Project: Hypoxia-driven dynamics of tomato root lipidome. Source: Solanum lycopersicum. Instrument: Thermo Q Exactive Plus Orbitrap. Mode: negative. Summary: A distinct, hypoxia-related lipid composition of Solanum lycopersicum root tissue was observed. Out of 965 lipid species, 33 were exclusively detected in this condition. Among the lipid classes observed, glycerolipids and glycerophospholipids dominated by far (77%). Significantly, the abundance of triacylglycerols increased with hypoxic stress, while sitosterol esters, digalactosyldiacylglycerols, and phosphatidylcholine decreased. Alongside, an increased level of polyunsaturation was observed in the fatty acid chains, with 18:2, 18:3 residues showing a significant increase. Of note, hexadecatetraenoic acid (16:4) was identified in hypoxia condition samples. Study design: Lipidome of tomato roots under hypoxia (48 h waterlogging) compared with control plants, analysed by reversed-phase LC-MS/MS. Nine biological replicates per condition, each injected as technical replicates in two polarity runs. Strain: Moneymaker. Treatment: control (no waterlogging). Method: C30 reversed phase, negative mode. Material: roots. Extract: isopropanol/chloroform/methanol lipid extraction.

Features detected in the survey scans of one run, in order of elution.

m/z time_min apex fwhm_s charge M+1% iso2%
239.0597 24.76 6.8e4 6 - - -
806.6493 24.78 5.6e4 13 - - -
828.6490 24.82 1.9e5 7 1 50 -
113.0241 24.82 9.9e4 4 - - -
112.9798 24.85 2.5e5 11 - - -
112.9446 24.85 2.1e5 11 - - -
433.3686 24.85 7.0e4 58 - - -
551.1987 24.88 4.1e5 17 1 26 -
145.9225 24.88 3.5e5 20 - - -
942.7166 24.88 3.4e5 8 1 52 17
146.9224 24.88 3.3e5 249 - - -
597.1886 24.88 3.0e5 17 1 36 -
101.9323 24.88 1.8e5 22 - - -
182.9878 24.88 1.5e5 961 - - -
145.9301 24.88 1.3e5 22 - - -
130.9277 24.88 1.2e5 21 - - -
613.5564 24.88 1.2e5 11 1 62 -
106.9171 24.88 8.6e4 150 - - -
164.8944 24.88 7.6e4 21 - - -
112.9727 24.88 6.0e4 23 - - -
113.0229 24.90 3.4e5 11 - - -
342.8549 24.90 1.8e5 15 - - -
180.9723 24.90 1.5e5 17 - - -
156.8938 24.90 1.3e5 20 - - -
188.8870 24.90 1.2e5 19 - - -
290.8657 24.90 1.1e5 16 - - -
287.8661 24.90 8.8e4 13 - - -
288.8650 24.90 8.3e4 16 - - -
329.9016 24.90 6.9e4 15 - - -
284.8671 24.90 6.7e4 18 - - -
340.8596 24.90 6.4e4 19 - - -
583.1357 24.90 6.1e4 13 - - -
159.8928 24.93 1.3e5 20 - - -
127.0387 24.93 1.2e5 14 - - -
251.8853 24.93 1.1e5 15 - - -
183.8970 24.93 8.7e4 18 - - -
158.8921 24.93 7.3e4 15 - - -
216.8791 24.96 2.2e5 20 - - -
224.8798 24.96 1.6e5 20 - - -
197.9624 24.96 1.3e5 15 - - -
161.8930 24.96 8.1e4 20 - - -
980.7689 24.96 7.8e4 8 1 82 -
192.8896 24.96 7.6e4 20 - - -
173.8681 24.96 5.4e4 16 - - -
222.8777 24.98 3.8e5 19 - - -
219.8782 24.98 2.7e5 18 - - -
220.8770 24.98 2.6e5 20 - - -
118.9228 24.98 2.4e5 18 - - -
221.8783 24.98 1.9e5 20 - - -
218.8774 24.98 1.5e5 19 - - -
142.9278 24.98 1.4e5 20 - - -
187.8880 24.98 1.3e5 19 - - -
258.9008 24.98 1.2e5 18 - - -
271.0161 24.98 1.1e5 15 - - -
319.8727 24.98 1.1e5 13 - - -
299.9190 24.98 1.0e5 18 - - -
332.8265 24.98 9.0e4 15 - - -
186.8873 24.98 8.2e4 19 - - -
294.9502 24.98 8.2e4 15 - - -
280.8983 24.98 7.1e4 11 - - -
336.8558 24.98 7.0e4 16 - - -
322.7978 24.98 5.7e4 10 - - -
117.9350 25.01 5.0e5 20 - - -
112.9458 25.01 2.3e5 13 - - -
133.9223 25.01 2.0e5 23 1 12 -
190.8875 25.01 1.9e5 19 - - -
213.9101 25.01 1.2e5 16 - - -
206.9721 25.01 9.6e4 23 - - -
189.8882 25.01 9.2e4 16 - - -
241.8562 25.01 8.6e4 15 - - -
210.9159 25.01 7.9e4 15 - - -
118.9352 25.01 6.2e4 21 - - -
163.8393 25.01 6.1e4 15 - - -
134.9205 25.01 5.9e4 20 - - -
102.9305 25.01 5.5e4 18 - - -
156.9799 25.04 3.3e5 101 - - -
112.9801 25.04 2.5e5 23 - - -
437.2057 25.04 2.4e5 18 1 22 -
162.8924 25.04 2.0e5 19 - - -
235.0847 25.04 1.8e5 430 - - -
184.8890 25.04 1.2e5 19 - - -
407.1687 25.04 1.1e5 19 - - -
643.1785 25.04 1.0e5 17 1 57 19
170.8323 25.04 7.4e4 17 - - -
165.8363 25.04 6.4e4 15 - - -
200.8582 25.04 6.4e4 19 - - -
113.0234 25.07 3.1e5 6 - - -
136.8904 25.07 1.2e5 19 - - -
206.8502 25.07 9.2e4 16 - - -
134.8934 25.09 3.3e5 21 - - -
129.0180 25.09 2.5e5 110 - - -
212.8491 25.09 1.6e5 16 - - -
210.8484 25.09 1.2e5 16 - - -
208.8482 25.09 7.7e4 18 - - -
214.8510 25.09 7.6e4 15 - - -
294.1793 25.15 7.5e4 164 - - -
752.6774 25.17 1.7e5 8 1 50 -
885.6826 25.20 4.0e5 7 1 61 21
842.6640 25.21 7.0e4 6 1 52 -
859.6665 25.24 1.2e5 6 1 68 -
239.0595 25.27 7.3e4 9 - - -
313.0786 25.27 5.9e4 5 - - -
545.4938 25.30 2.3e5 7 1 45 -
665.5880 25.30 2.2e5 8 1 52 -
127.0387 25.30 1.2e5 16 - - -
112.9804 25.32 2.5e5 39 - - -
117.9177 25.32 1.7e5 114 - - -
118.9255 25.32 1.2e5 128 - - -
740.6777 25.32 1.2e5 6 1 63 -
332.8266 25.32 6.4e4 21 - - -
118.9352 25.32 6.1e4 126 - - -
437.2056 25.35 2.4e5 24 1 29 -
112.9891 25.35 2.0e5 10 - - -
189.9203 25.35 1.5e5 140 - - -
131.9143 25.35 7.9e4 112 - - -
112.9906 25.35 7.7e4 19 - - -
243.8533 25.35 5.5e4 16 - - -
113.9248 25.38 2.9e5 116 - - -
112.9444 25.38 1.9e5 19 - - -
160.9782 25.38 8.1e4 40 - - -
158.8920 25.38 7.3e4 12 - - -
973.7472 25.38 7.1e4 6 - - -
113.0229 25.40 3.2e5 14 - - -
114.9327 25.40 2.2e5 242 - - -
170.8323 25.40 1.1e5 21 - - -
172.8292 25.40 5.8e4 18 - - -
334.8550 25.40 5.7e4 24 - - -
112.9976 25.43 1.2e5 38 - - -
165.8364 25.43 7.8e4 23 - - -
643.1785 25.46 9.9e4 26 - - -
173.8681 25.46 6.9e4 21 - - -
112.9720 25.46 6.8e4 18 - - -
193.0274 25.46 5.4e4 213 - - -
134.8934 25.48 3.6e5 25 - - -
627.5722 25.48 2.0e5 8 1 41 -
319.8727 25.48 8.0e4 11 - - -
168.8352 25.48 6.9e4 23 - - -
336.8556 25.48 6.9e4 23 - - -
102.9305 25.48 5.4e4 19 - - -
118.9228 25.51 2.4e5 39 - - -
160.9727 25.51 1.9e5 77 - - -
197.9625 25.51 1.5e5 13 - - -
271.0160 25.51 1.4e5 21 - - -
258.9007 25.51 1.1e5 28 - - -
251.8852 25.51 8.6e4 21 - - -
241.8563 25.51 8.1e4 18 - - -
163.8392 25.51 7.9e4 23 - - -
284.8670 25.51 7.8e4 24 - - -
294.9502 25.51 7.8e4 21 - - -
280.8982 25.51 6.3e4 11 - - -
200.8581 25.51 5.8e4 57 - - -
551.1986 25.54 3.9e5 23 1 30 -
113.0240 25.54 1.8e5 10 - - -
183.8970 25.54 9.7e4 24 - - -
158.8921 25.54 7.9e4 18 - - -
329.9015 25.54 7.2e4 13 - - -
583.1364 25.54 5.7e4 21 - - -
139.9068 25.54 5.4e4 24 - - -
597.1886 25.57 2.6e5 23 1 41 11
112.9457 25.57 2.5e5 16 - - -
180.9723 25.57 1.5e5 24 - - -
644.1805 25.57 6.9e4 24 1 39 -
112.9804 25.59 2.9e5 29 - - -
885.6827 25.59 1.7e5 6 - - -
222.0304 25.62 6.2e4 131 - - -
112.9976 25.65 1.0e5 16 - - -
239.0594 25.67 2.5e5 7 - - -
313.0786 25.67 1.4e5 7 - - -
165.0399 25.67 1.2e5 5 - - -
223.0280 25.67 8.3e4 8 - - -
754.6927 25.67 6.0e4 10 - - -
127.0387 25.70 1.2e5 19 - - -
135.8935 25.70 6.4e4 13 - - -
868.6799 25.73 8.0e4 6 1 66 -
105.0179 25.73 6.3e4 344 - - -
176.9124 25.78 2.7e5 6 - - -
190.8549 25.78 5.8e4 15 - - -
158.9899 25.78 5.3e4 15 - - -
112.9448 25.84 2.4e5 16 - - -
112.9804 25.84 2.4e5 34 - - -
643.1785 25.84 8.9e4 24 1 53 -
319.8728 25.86 1.0e5 8 - - -
899.6985 25.86 9.4e4 10 1 58 -
158.8920 25.86 7.4e4 19 - - -
332.8265 25.86 5.9e4 10 - - -
197.9625 25.89 3.5e5 8 - - -
261.9141 25.89 2.1e5 127 - - -
163.8393 25.89 1.9e5 10 - - -
271.0160 25.89 1.8e5 18 - - -
170.8323 25.89 1.8e5 19 - - -
165.8363 25.89 1.7e5 13 - - -
342.8549 25.89 1.6e5 24 - - -
280.8982 25.89 1.5e5 8 - - -
127.0387 25.89 1.3e5 28 - - -
294.9502 25.89 1.3e5 16 - - -
168.8352 25.89 1.1e5 18 - - -
195.0244 25.89 1.1e5 7 - - -
173.8681 25.89 1.0e5 10 - - -
241.8562 25.89 1.0e5 16 - - -
190.8586 25.89 9.9e4 10 - - -
243.8533 25.89 9.9e4 8 - - -
251.8852 25.89 9.6e4 19 - - -
246.8523 25.89 9.2e4 7 - - -
154.9726 25.89 9.2e4 7 - - -
172.8294 25.89 8.8e4 13 - - -
129.8780 25.89 8.7e4 11 - - -
175.8652 25.89 7.8e4 10 - - -
329.9016 25.89 7.4e4 19 - - -
146.9649 25.89 5.8e4 7 - - -
293.0492 25.89 5.4e4 8 - - -
887.6982 25.94 2.1e5 8 1 68 -
239.0594 26.00 1.3e5 6 - - -
313.0786 26.00 8.0e4 6 - - -
165.0399 26.00 7.2e4 13 - - -
112.9453 26.03 2.2e5 24 - - -
551.1986 26.05 3.9e5 19 1 28 -
112.9803 26.05 2.6e5 41 - - -
597.1886 26.05 2.4e5 21 1 44 -
438.2090 26.05 8.6e4 13 - - -
286.8653 26.05 8.4e4 19 - - -
112.9974 26.11 7.6e4 13 - - -
134.8934 26.13 5.4e5 19 - - -
210.8483 26.13 2.2e5 24 - - -
208.8482 26.13 1.9e5 24 - - -
136.8904 26.13 1.8e5 24 - - -
178.8581 26.13 8.4e4 16 - - -
196.8538 26.13 8.1e4 15 - - -
182.8558 26.13 5.5e4 10 - - -
209.8492 26.16 2.1e5 24 - - -
135.8935 26.16 6.9e4 28 - - -
113.0233 26.19 3.1e5 6 - - -
174.8601 26.19 7.7e4 15 - - -
177.8591 26.19 7.4e4 29 - - -
724.6823 26.19 7.4e4 6 - - -
193.8541 26.19 5.4e4 13 - - -
882.6954 26.21 1.3e5 7 - - -
176.9124 26.21 1.3e5 8 - - -
180.8585 26.21 1.2e5 24 - - -
113.0224 26.24 2.2e5 7 - - -
655.6035 26.27 4.7e5 8 1 58 12
239.0595 26.27 1.1e5 8 - - -
165.0399 26.27 6.3e4 10 - - -
768.7081 26.27 5.9e4 8 - - -
112.9804 26.30 2.5e5 55 - - -
913.7139 26.30 2.4e5 6 1 75 27
113.0231 26.32 2.9e5 10 - - -
113.0242 26.43 1.2e5 7 - - -
573.5252 26.43 1.1e5 7 - - -
125.8911 26.46 5.5e4 21 - - -
154.9726 26.48 2.6e5 6 - - -
165.8363 26.48 2.5e5 15 - - -
195.0243 26.48 2.3e5 6 - - -
241.8563 26.48 1.9e5 6 - - -
280.8982 26.48 1.7e5 10 - - -
173.8681 26.48 1.4e5 6 - - -
172.8291 26.48 1.4e5 13 - - -
183.8970 26.48 1.4e5 16 - - -
294.9502 26.48 1.4e5 10 - - -
319.8727 26.48 1.2e5 8 - - -
243.8533 26.48 1.2e5 8 - - -
251.8852 26.48 1.2e5 13 - - -
264.9344 26.48 1.2e5 6 - - -
260.9163 26.48 1.1e5 76 - - -
246.8523 26.48 9.9e4 8 - - -
129.8780 26.48 9.3e4 8 - - -
293.0491 26.48 8.1e4 8 - - -
329.9014 26.48 7.7e4 18 - - -
320.0598 26.48 7.6e4 10 - - -
175.8653 26.48 7.3e4 11 - - -
131.8750 26.48 7.1e4 6 - - -
192.8558 26.48 7.0e4 15 - - -
397.8887 26.48 6.6e4 8 - - -
144.0266 26.48 6.3e4 5 - - -
321.8696 26.48 6.3e4 10 - - -
139.9068 26.48 6.0e4 15 - - -
250.8469 26.48 5.8e4 6 - - -
239.0596 26.51 2.0e5 6 - - -
313.0787 26.51 1.5e5 8 - - -
165.0399 26.51 1.4e5 6 - - -
192.8896 26.51 1.1e5 52 - - -
223.0279 26.51 7.3e4 8 - - -
195.0655 26.54 6.0e4 127 - - -
158.8921 26.57 8.6e4 31 - - -
199.8043 26.59 6.1e4 29 - - -
197.8072 26.62 1.4e5 18 - - -
336.8556 26.65 7.7e4 29 - - -
333.8560 26.65 5.4e4 49 - - -
438.2092 26.67 5.9e4 21 - - -
220.8770 26.73 5.2e5 84 - - -
219.8781 26.73 4.3e5 86 - - -
188.8870 26.73 2.2e5 49 - - -
184.8889 26.73 1.7e5 86 - - -
239.0595 26.73 1.7e5 6 - - -
313.0786 26.73 1.4e5 8 - - -
165.0399 26.73 7.5e4 8 - - -
134.8934 26.76 3.8e5 117 - - -
113.0230 26.76 3.1e5 29 - - -
748.6165 26.76 8.2e4 6 - - -
669.6194 26.78 3.4e5 8 1 51 -
927.7295 26.78 1.9e5 8 1 66 22
915.7294 26.86 1.4e5 6 1 56 -
598.1912 26.86 1.0e5 24 1 23 -
158.8920 26.94 9.6e4 16 - - -
187.8880 26.97 1.9e5 183 - - -
195.0244 27.03 2.3e5 10 - - -
280.8983 27.03 2.0e5 21 - - -
112.9976 27.03 9.2e4 58 - - -
154.9726 27.05 3.2e5 10 - - -
163.8393 27.05 3.0e5 13 - - -
170.8323 27.05 2.9e5 13 - - -
165.8363 27.05 2.9e5 13 - - -
168.8353 27.05 1.9e5 15 - - -
241.8563 27.05 1.6e5 13 - - -
189.8882 27.05 1.2e5 47 - - -
190.8586 27.05 1.0e5 28 - - -
264.9344 27.05 1.0e5 10 - - -
167.8332 27.05 7.9e4 11 - - -
223.0280 27.08 5.6e4 10 - - -
239.0596 27.11 1.5e5 6 - - -
313.0785 27.11 1.2e5 5 - - -
165.0398 27.11 9.3e4 10 - - -
683.6347 27.13 1.6e5 6 1 56 -
915.7301 27.16 3.1e5 6 - - -
112.9455 27.16 2.0e5 28 - - -
112.9973 27.19 9.2e4 8 - - -
112.9723 27.19 5.4e4 28 - - -
221.8784 27.27 2.7e5 213 - - -
112.9804 27.27 2.6e5 32 - - -
239.0596 27.27 1.5e5 7 - - -
313.0787 27.27 1.2e5 7 - - -
112.9974 27.27 7.4e4 11 - - -
112.9461 27.32 1.6e5 10 - - -
941.7451 27.35 4.1e5 6 1 62 -
113.0229 27.38 3.1e5 23 - - -
112.9803 27.38 2.4e5 32 - - -
929.7449 27.38 1.6e5 7 - - -
697.6508 27.43 2.4e5 10 1 47 -
955.7608 27.49 4.3e5 8 1 60 23
112.9975 27.49 8.3e4 8 - - -
929.7456 27.51 1.5e5 6 1 52 -
248.8494 27.51 1.2e5 81 - - -
246.8524 27.51 1.1e5 78 - - -
250.8471 27.51 8.2e4 52 - - -
239.0595 27.54 1.5e5 6 - - -
113.0242 27.54 1.0e5 13 - - -
165.0399 27.54 7.0e4 19 - - -
223.0280 27.54 5.8e4 23 - - -
943.7610 27.57 4.3e5 6 1 57 17
112.9448 27.57 2.1e5 31 - - -
112.9974 27.57 9.7e4 13 - - -
112.9804 27.59 2.3e5 33 - - -
955.7606 27.68 3.7e5 7 1 56 -
319.8728 27.68 1.8e5 94 - - -
174.8280 27.68 6.5e4 37 - - -
711.6660 27.73 9.9e4 6 1 61 -
321.8699 27.73 6.3e4 117 - - -
157.8999 27.78 7.7e4 120 - - -
943.7608 27.84 3.6e5 7 1 62 27
112.9803 27.89 2.2e5 29 - - -
957.7764 27.89 2.2e5 6 1 69 -
243.8535 27.92 1.1e5 102 - - -
969.7768 27.97 4.4e5 6 1 63 -
112.9457 27.97 2.0e5 15 - - -
127.0388 27.97 1.5e5 741 - - -
228.9056 28.00 1.8e5 128 - - -
725.6822 28.00 1.7e5 7 - - -
146.9225 28.00 1.3e5 37 - - -
174.8282 28.08 6.1e4 18 - - -
983.7929 28.14 1.6e5 13 1 59 26
397.8891 28.16 6.1e4 110 - - -
215.0094 28.19 6.1e4 277 - - -
112.9977 28.30 9.7e4 21 - - -
210.9160 28.30 7.2e4 175 - - -
313.2387 28.32 2.1e5 1157 - - -
997.8084 28.35 1.2e5 7 1 68 -
113.0230 28.41 3.0e5 19 - - -
213.9102 28.41 1.2e5 180 - - -
249.0867 28.43 6.3e4 24 - - -
112.9803 28.46 2.4e5 47 - - -
753.7136 28.46 1.9e5 6 1 55 -
280.8985 28.54 3.1e5 89 - - -
113.0236 28.54 2.1e5 21 - - -
320.0600 28.57 1.0e5 99 - - -
286.0271 28.57 8.1e4 110 - - -
234.9237 28.57 8.0e4 110 - - -
186.8873 28.62 1.1e5 128 - - -
158.8922 28.62 9.3e4 136 - - -
174.8281 28.62 5.4e4 42 - - -
285.0317 28.65 7.5e4 107 - - -
146.9221 28.65 6.8e4 10 - - -
164.8881 28.65 5.8e4 107 - - -
767.7291 28.68 3.2e5 5 1 51 -
113.0229 28.73 3.0e5 16 - - -
292.8680 28.73 2.6e5 162 - - -
112.9803 28.73 2.3e5 29 - - -
252.8771 28.73 8.9e4 114 - - -
293.0493 28.76 9.9e4 109 - - -
196.8783 28.76 9.2e4 125 - - -
193.8788 28.76 7.1e4 164 - - -
597.1889 28.78 2.3e5 214 - - -
